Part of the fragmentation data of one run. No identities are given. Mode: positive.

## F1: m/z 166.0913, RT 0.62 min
Very strong: 103.055, 120.083
Medium: 77.040, 91.054, 93.068, 95.051, 102.046, 104.061, 105.045, 121.083

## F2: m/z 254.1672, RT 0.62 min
Very strong: 195.113
Strong: 125.072, 167.118, 194.129, 196.117
Medium: 97.075, 112.090, 120.076, 122.096, 153.058, 177.103, 209.141, 254.164

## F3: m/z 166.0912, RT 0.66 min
Very strong: 103.055, 120.082
Strong: 95.051, 105.045
Medium: 77.037, 79.057, 91.057, 93.069, 104.058, 118.067, 121.087
Weak: 92.049, 122.094

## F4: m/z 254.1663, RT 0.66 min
Very strong: 167.119, 195.117
Strong: 98.059, 194.132
Medium: 70.070, 81.049, 88.075, 99.085, 113.091, 125.068, 136.000, 166.129, 168.127, 179.136, 193.073, 196.115, 197.124, 209.132, 235.083, 237.130, 254.167

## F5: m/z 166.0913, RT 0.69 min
Very strong: 103.055, 120.083
Strong: 105.046
Medium: 77.039, 79.055, 91.056, 93.072, 95.050, 104.059, 118.066, 121.084
Weak: 119.075

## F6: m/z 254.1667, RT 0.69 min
Very strong: 195.114
Strong: 153.066, 194.126, 196.110
Medium: 98.062, 120.083, 121.077, 125.077, 126.072, 136.075, 138.097, 167.120, 169.137, 179.137, 197.124, 209.142, 221.126, 234.146, 235.093

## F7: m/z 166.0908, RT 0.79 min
Very strong: 103.055, 120.082
Strong: 77.039
Medium: 79.056, 91.050, 92.061, 95.051, 102.045, 104.058, 105.044, 119.072, 121.083
Weak: 84.963, 93.070, 118.067

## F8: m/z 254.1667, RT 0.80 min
Very strong: 195.115
Strong: 125.073, 196.119
Medium: 84.084, 153.066, 167.119, 194.128, 220.103, 235.171, 241.003
Weak: 193.108, 197.142

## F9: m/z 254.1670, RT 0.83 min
Very strong: 195.112
Strong: 125.072, 167.123
Medium: 70.064, 98.061, 109.028, 116.066, 122.089, 126.081, 150.092, 152.098, 154.069, 166.143, 168.122, 169.120, 196.117, 199.926, 200.927, 205.096, 254.165
Weak: 178.046

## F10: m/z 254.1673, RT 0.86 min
Very strong: 195.114
Strong: 167.121, 254.165
Medium: 98.057, 99.070, 125.071, 154.077, 194.128, 196.116
Weak: 80.048, 112.090, 143.077, 165.071, 166.141, 168.118, 169.095, 193.090, 197.134, 216.947

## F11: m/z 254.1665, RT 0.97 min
Very strong: 195.116
Strong: 125.079
Medium: 109.081, 122.098, 138.045, 154.075, 155.076, 167.118, 168.116, 196.117, 254.165
Weak: 98.062, 157.115, 194.135, 195.790, 224.160, 236.170

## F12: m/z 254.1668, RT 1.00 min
Very strong: 195.113
Strong: 125.072
Medium: 98.060, 122.096, 153.058, 157.090, 167.119, 168.135, 169.120, 196.115, 212.956, 213.059, 234.956, 244.160

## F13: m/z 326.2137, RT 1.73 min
Very strong: 213.125
Strong: 214.122
Medium: 72.020, 86.102, 116.073, 130.934, 155.075, 157.066, 157.994, 159.062, 166.058, 176.087, 180.110, 183.149, 193.037, 199.106, 211.146, 254.069, 257.136, 275.091, 323.070

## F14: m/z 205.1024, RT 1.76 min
Very strong: 118.071, 143.072, 144.082, 146.062
Strong: 115.056, 142.066, 170.061, 188.073
Medium: 105.032, 116.064, 117.064, 119.072, 130.076, 133.088, 145.080, 147.070, 159.090, 161.070, 166.100, 171.057, 178.029, 189.090

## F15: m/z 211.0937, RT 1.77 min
Very strong: 168.070
Strong: 110.074, 183.092, 196.067
Medium: 86.095, 118.059, 129.048, 141.049, 154.077, 156.072, 162.102, 169.062, 170.075, 184.095, 197.079, 207.128

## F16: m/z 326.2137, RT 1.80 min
Very strong: 213.125
Strong: 116.072
Medium: 70.065, 86.099, 110.062, 114.090, 121.091, 135.088, 150.053, 153.067, 167.162, 176.079, 177.070, 214.129
Weak: 95.064, 120.083, 183.156, 195.125, 199.098, 237.121, 285.152, 322.190

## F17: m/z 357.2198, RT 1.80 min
Very strong: 244.132
Strong: 147.080, 227.104
Medium: 70.071, 84.046, 86.098, 122.089, 130.055, 148.078, 156.078, 183.148, 188.065, 226.115, 229.152, 233.036, 245.137
Weak: 101.072, 102.055, 168.119, 198.128, 211.131, 238.084

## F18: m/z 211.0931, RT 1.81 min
Very strong: 168.069
Strong: 183.096, 196.067
Medium: 86.095, 95.064, 110.071, 130.061, 162.099, 169.075, 181.082, 184.095, 197.071
Weak: 117.057, 118.053, 152.075, 170.075, 179.069, 182.086

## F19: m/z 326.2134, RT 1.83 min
Very strong: 213.125
Strong: 116.071, 183.153, 214.130
Medium: 70.064, 86.098, 94.066, 126.075, 137.081, 147.101, 149.063, 195.116, 211.150, 244.081, 306.159
Weak: 71.066, 148.061, 190.030, 194.129, 210.111, 227.109, 266.138

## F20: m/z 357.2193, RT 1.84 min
Very strong: 244.131
Strong: 130.051, 147.078, 227.107, 245.131
Medium: 74.030, 86.097, 112.084, 118.063, 132.060, 164.061, 166.076, 171.090, 177.095, 181.100, 185.159, 188.073, 189.065, 199.971, 209.160, 246.137, 317.948

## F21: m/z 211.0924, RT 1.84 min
Very strong: 168.069
Strong: 169.072, 183.094, 196.065
Medium: 110.072, 121.042, 149.071, 184.096, 192.075, 195.080, 197.072
Weak: 70.065, 117.057, 132.063, 140.045, 142.060, 152.051, 156.076, 162.111, 179.056, 182.084, 203.111

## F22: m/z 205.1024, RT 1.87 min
Very strong: 115.058, 118.067, 143.074, 146.062
Strong: 117.061, 130.064, 142.068, 144.081, 170.061, 188.070
Medium: 91.057, 103.062, 116.064, 119.076, 132.081, 145.079, 147.062, 159.094
Weak: 86.101, 105.071, 140.055, 192.074

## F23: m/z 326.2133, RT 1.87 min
Very strong: 213.126
Strong: 86.095, 183.152
Medium: 69.926, 70.067, 85.051, 98.058, 110.075, 116.075, 130.090, 146.030, 167.046, 167.151, 172.042, 181.096, 197.070, 211.147, 214.121, 228.100, 230.077, 241.231, 297.181

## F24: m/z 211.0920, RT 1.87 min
Very strong: 168.070, 211.090
Strong: 183.095, 196.067
Medium: 169.074, 181.079, 184.095, 197.070
Weak: 70.070, 78.042, 110.073, 120.083, 140.056, 153.066, 154.085, 166.075, 167.063, 174.922, 182.084, 192.074, 193.071, 208.267

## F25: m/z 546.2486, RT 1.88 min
Very strong: 187.109, 235.094, 332.147
Strong: 185.098, 215.143, 230.121, 314.136
Medium: 74.063, 119.080, 142.088, 157.099, 194.093, 199.104, 203.104, 256.126, 279.092, 287.136, 296.127, 313.158, 315.135, 333.158, 406.716

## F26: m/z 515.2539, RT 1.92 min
Very strong: 302.137
Strong: 127.087, 155.080, 186.124, 205.084
Medium: 84.078, 99.096, 132.060, 140.029, 142.095, 159.094, 168.119, 191.191, 225.096, 227.100, 227.273, 272.143, 285.109, 303.144, 308.125, 369.176, 401.220

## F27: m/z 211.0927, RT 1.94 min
Very strong: 168.070
Strong: 183.093, 196.066
Medium: 169.074, 184.097, 197.069
Weak: 167.062, 181.075, 182.088

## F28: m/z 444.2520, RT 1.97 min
Very strong: 230.115, 244.128
Strong: 70.063, 86.098, 130.056, 147.077, 169.134, 173.127, 185.166, 227.104, 231.099
Medium: 97.082, 102.058, 171.048, 191.076, 197.131, 198.136, 202.118, 209.113, 232.092, 245.131, 288.184

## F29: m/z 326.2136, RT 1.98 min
Very strong: 213.123
Strong: 70.069, 86.097, 116.074, 214.124
Medium: 122.096, 151.124, 159.086, 165.140, 171.107, 185.097, 190.029, 195.082, 204.075, 206.092, 209.095, 211.146, 215.141, 229.152, 284.301, 286.175, 322.177

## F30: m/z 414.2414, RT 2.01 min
Very strong: 213.125, 244.131
Strong: 70.066, 143.120, 147.078, 171.149
Medium: 72.081, 116.072, 136.069, 168.077, 198.127, 214.127, 227.101, 229.153, 245.136
Weak: 96.010, 113.071, 127.090, 131.051, 141.102, 144.124, 166.108

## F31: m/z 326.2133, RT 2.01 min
Very strong: 213.125
Strong: 214.128
Medium: 61.054, 70.062, 107.047, 110.095, 116.073, 169.128, 180.058, 180.081, 181.078, 183.153, 190.035, 208.068, 211.146, 215.134, 229.149, 245.157, 250.071, 274.098
Weak: 117.071, 225.124

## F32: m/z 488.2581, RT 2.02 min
Very strong: 229.155, 244.131, 341.188
Strong: 120.083, 147.077, 164.033, 171.077, 181.095, 182.047, 183.151, 217.133, 245.124, 246.038, 246.123, 342.177
Medium: 102.048, 129.103, 132.104, 195.115, 230.163, 253.155, 322.097

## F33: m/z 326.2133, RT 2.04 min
Very strong: 213.124
Strong: 116.075
Medium: 70.066, 86.097, 124.076, 129.110, 136.083, 146.036, 161.086, 183.153, 184.153, 185.079, 195.115, 209.095, 212.101, 214.126, 229.164, 260.191, 272.128, 277.181, 281.139, 282.102

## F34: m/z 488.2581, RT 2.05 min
Very strong: 217.133, 229.154, 341.183
Strong: 70.064, 182.046, 233.125, 244.131, 245.130
Medium: 84.048, 120.080, 129.070, 171.081, 181.072, 199.187, 203.092, 214.101, 218.144, 243.145, 251.090, 371.111, 381.672, 410.195

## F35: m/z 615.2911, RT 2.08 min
Very strong: 247.113
Strong: 369.176
Medium: 129.104, 181.098, 208.110, 209.094, 212.114, 213.099, 222.119, 223.126, 229.154, 230.158, 240.137, 248.113, 339.193, 351.165, 352.143, 368.162, 369.677, 386.162, 436.232, 466.266

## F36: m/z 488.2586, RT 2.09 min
Very strong: 244.131, 341.185
Strong: 120.084, 147.076, 215.141, 217.133, 226.120, 229.155, 245.129, 324.164, 342.189
Medium: 70.064, 102.055, 159.110, 199.107, 207.816, 211.142, 216.168, 219.140, 243.126, 247.047, 261.134

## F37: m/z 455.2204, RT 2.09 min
Very strong: 215.141
Medium: 84.049, 136.075, 156.077, 169.139, 180.085, 181.138, 185.045, 195.077, 197.155, 209.114, 213.087, 216.148, 236.120, 238.123, 243.131, 244.165, 245.127, 292.136, 318.117, 323.220, 372.243

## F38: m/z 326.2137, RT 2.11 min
Very strong: 213.125
Strong: 70.066, 116.073, 183.153, 214.130
Medium: 86.098, 98.061, 185.166, 190.037, 195.115, 208.110, 229.155
Weak: 72.086, 87.097, 146.028, 169.128, 184.152, 186.044, 211.131, 216.140, 226.141, 276.167

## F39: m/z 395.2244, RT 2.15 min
Very strong: 110.073, 155.094, 217.120, 266.124
Strong: 70.064, 165.129, 211.147, 238.132, 249.100, 267.131, 276.171, 363.166, 364.183
Medium: 116.073, 207.115, 219.121, 221.095, 245.116, 248.110, 322.183, 334.186, 346.181

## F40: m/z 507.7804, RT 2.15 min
Very strong: 217.120, 314.174
Strong: 155.098, 180.115, 181.099, 213.123, 237.119, 252.143, 266.125, 315.182, 327.155, 345.169, 346.158, 363.181, 446.213, 474.211, 491.226
Medium: 101.066, 159.094, 191.091, 329.173, 456.204

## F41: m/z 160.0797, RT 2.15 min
Very strong: 160.077
Strong: 118.065
Medium: 77.037, 105.038, 116.059, 117.058, 130.064

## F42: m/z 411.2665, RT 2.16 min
Very strong: 213.126
Strong: 214.122
Medium: 70.064, 116.074, 170.158, 171.153, 241.092, 252.122, 261.118, 273.139, 312.188, 379.212
Weak: 100.069, 114.090, 153.098, 167.112, 168.135, 194.111, 197.108, 207.036, 207.164, 215.131

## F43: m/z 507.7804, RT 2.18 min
Very strong: 217.120
Strong: 110.070, 155.095, 191.076, 208.106, 237.120, 246.124, 266.125, 314.172, 315.177, 328.690, 345.170, 363.180, 473.220, 474.214, 491.240
Medium: 213.120, 249.096, 267.128, 328.181, 346.158, 475.214

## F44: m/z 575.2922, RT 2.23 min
Very strong: 217.136, 428.214
Strong: 216.089, 218.140, 245.127, 331.165, 332.163, 429.223
Medium: 120.079, 171.123, 226.119, 227.108, 231.093, 244.120, 314.169, 323.170, 339.133, 343.187, 355.141, 410.206, 443.222, 478.255

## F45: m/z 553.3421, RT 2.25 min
Very strong: 244.130
Strong: 211.146
Medium: 147.077, 183.151, 227.103, 245.132, 310.211
Weak: 169.136, 184.156, 197.130, 212.109, 343.197

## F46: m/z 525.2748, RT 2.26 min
Very strong: 244.132
Strong: 147.079, 227.102, 245.136
Medium: 70.066, 110.061, 130.053, 169.136, 197.126, 213.079, 226.117, 229.130, 230.115, 238.112, 246.132, 254.153, 282.102, 314.195, 394.156, 459.266, 522.239, 523.196

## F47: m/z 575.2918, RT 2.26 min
Very strong: 217.133, 331.160, 428.212
Strong: 120.085, 216.099, 226.118, 227.123, 229.154, 245.131, 313.167, 332.158, 337.725, 429.207, 447.258
Medium: 52.032, 115.100, 197.132, 214.130, 244.131, 314.139, 363.696, 430.208

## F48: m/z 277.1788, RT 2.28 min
Very strong: 70.067, 169.136, 183.154, 211.144, 227.107
Strong: 72.085, 84.044, 86.096, 130.058, 147.083, 151.129, 170.145, 197.133, 239.137, 244.131, 264.210
Medium: 100.081, 120.085, 142.114, 152.121, 165.140, 265.196

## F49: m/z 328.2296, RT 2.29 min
Very strong: 215.142
Strong: 70.064, 183.150, 229.158
Medium: 71.071, 86.103, 129.103, 155.084, 180.110, 198.038, 199.101, 211.146, 212.148, 216.139, 232.112, 244.071, 244.768, 249.075, 253.145, 261.025, 284.169
Weak: 208.046

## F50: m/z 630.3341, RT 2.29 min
Very strong: 244.131
Strong: 245.130
Medium: 120.083, 129.103, 147.077, 155.084, 222.129, 227.108, 240.146, 304.161, 369.192, 370.197, 387.204, 388.211, 391.204, 392.205, 415.219, 514.491
Weak: 167.095, 229.140, 309.194, 484.257

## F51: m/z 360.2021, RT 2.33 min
Very strong: 229.156
Strong: 70.066, 104.055
Medium: 116.073, 126.072, 156.076, 183.099, 183.148, 201.118, 213.124, 217.134, 230.158, 231.162, 247.113, 248.115, 253.105, 263.136
Weak: 95.077, 121.084, 151.046, 191.977, 192.144

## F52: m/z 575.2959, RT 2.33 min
Very strong: 217.134, 245.129, 331.163, 428.214
Strong: 120.082, 213.123, 226.119, 314.139, 429.215
Medium: 115.086, 136.075, 198.125, 199.117, 211.138, 216.101, 218.132, 227.111, 234.106, 313.153, 323.174, 332.167, 341.188

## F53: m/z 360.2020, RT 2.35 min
Very strong: 229.156
Strong: 70.065, 230.158
Medium: 86.097, 104.054, 148.084, 181.101, 183.151, 263.139
Weak: 71.071, 105.061, 158.122, 183.045, 217.142, 221.097, 231.164, 247.121, 264.119, 268.168, 294.177, 295.187, 302.001

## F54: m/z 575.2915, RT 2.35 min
Very strong: 217.135, 428.214
Strong: 120.083, 226.121, 245.129, 331.162
Medium: 70.068, 195.116, 198.129, 216.097, 218.139, 227.121, 229.162, 230.114, 234.110, 246.134, 314.133, 323.167, 411.187, 429.209, 430.216, 575.284

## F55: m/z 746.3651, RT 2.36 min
Very strong: 244.166
Strong: 147.120, 217.134, 226.155, 245.132, 259.074, 682.352
Medium: 70.064, 71.076, 101.110, 185.106, 195.083, 218.131, 229.153, 270.187, 316.157, 329.171, 333.173, 360.204, 475.185, 488.287, 683.351

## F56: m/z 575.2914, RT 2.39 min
Very strong: 217.128, 245.129, 428.216
Strong: 154.093, 158.083, 175.095, 211.146, 216.101, 223.156, 226.121, 323.167, 326.206, 331.152, 361.165, 362.142, 403.840, 410.193, 411.188, 430.220, 488.246, 536.038, 558.252

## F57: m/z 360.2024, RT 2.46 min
Very strong: 229.156
Strong: 70.064, 120.084, 183.151, 213.123, 263.143
Medium: 86.093, 116.073, 138.067, 164.060, 170.133, 180.076, 181.100, 185.166, 208.110, 217.078, 230.154, 234.116, 235.122, 249.115, 249.185, 251.131

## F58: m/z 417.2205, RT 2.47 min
Very strong: 155.082
Strong: 127.089, 216.125
Medium: 70.063, 120.083, 156.082, 202.113, 217.137, 244.170, 245.125, 263.147, 302.156, 372.685
Weak: 104.048, 123.119, 159.086, 161.078, 193.090, 206.028, 215.064, 215.148, 286.153

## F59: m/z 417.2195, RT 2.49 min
Very strong: 127.088, 155.082
Strong: 116.075, 120.081, 244.168
Medium: 70.066, 86.094, 128.086, 146.105, 149.109, 156.089, 172.109, 202.104, 217.133, 229.149, 249.961, 259.099, 264.149, 274.160, 284.144, 302.144, 371.174

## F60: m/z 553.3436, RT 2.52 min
Very strong: 229.156
Strong: 211.145, 212.104, 309.147, 325.188, 440.246
Medium: 70.066, 167.082, 183.151, 184.110, 195.079, 213.109, 230.159, 239.141, 267.133, 308.165, 326.177, 343.199, 423.227, 441.250
Weak: 86.098, 536.310

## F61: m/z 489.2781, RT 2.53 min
Very strong: 183.150, 211.143, 233.129, 261.126
Strong: 116.071, 136.076, 263.141, 279.136, 374.208, 376.186
Medium: 70.066, 86.096, 98.061, 137.080, 166.091, 185.164, 212.142, 229.158, 234.139, 262.118, 280.148
Weak: 213.126

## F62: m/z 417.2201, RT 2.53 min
Very strong: 127.087, 155.082
Strong: 244.166
Medium: 70.064, 86.100, 116.068, 120.079, 159.094, 201.120, 215.133, 217.111, 227.099, 229.149, 234.116, 245.130, 256.146, 263.130, 274.158, 279.208, 303.159, 309.020, 322.131

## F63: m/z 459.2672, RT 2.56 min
Very strong: 263.140, 360.191
Strong: 169.135, 197.131
Medium: 70.066, 98.062, 195.114, 198.132, 229.156, 264.142, 348.195, 361.195
Weak: 72.080, 120.083, 126.050, 127.061, 167.117, 179.093, 196.113, 217.144, 327.178, 349.206

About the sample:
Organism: Pseudomonas aeruginosa
MS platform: microTOF LC
Genotype: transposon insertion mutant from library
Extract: ethyl acetate/methanol
Strain: PA14
Study: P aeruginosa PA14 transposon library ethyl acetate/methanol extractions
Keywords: proteomics
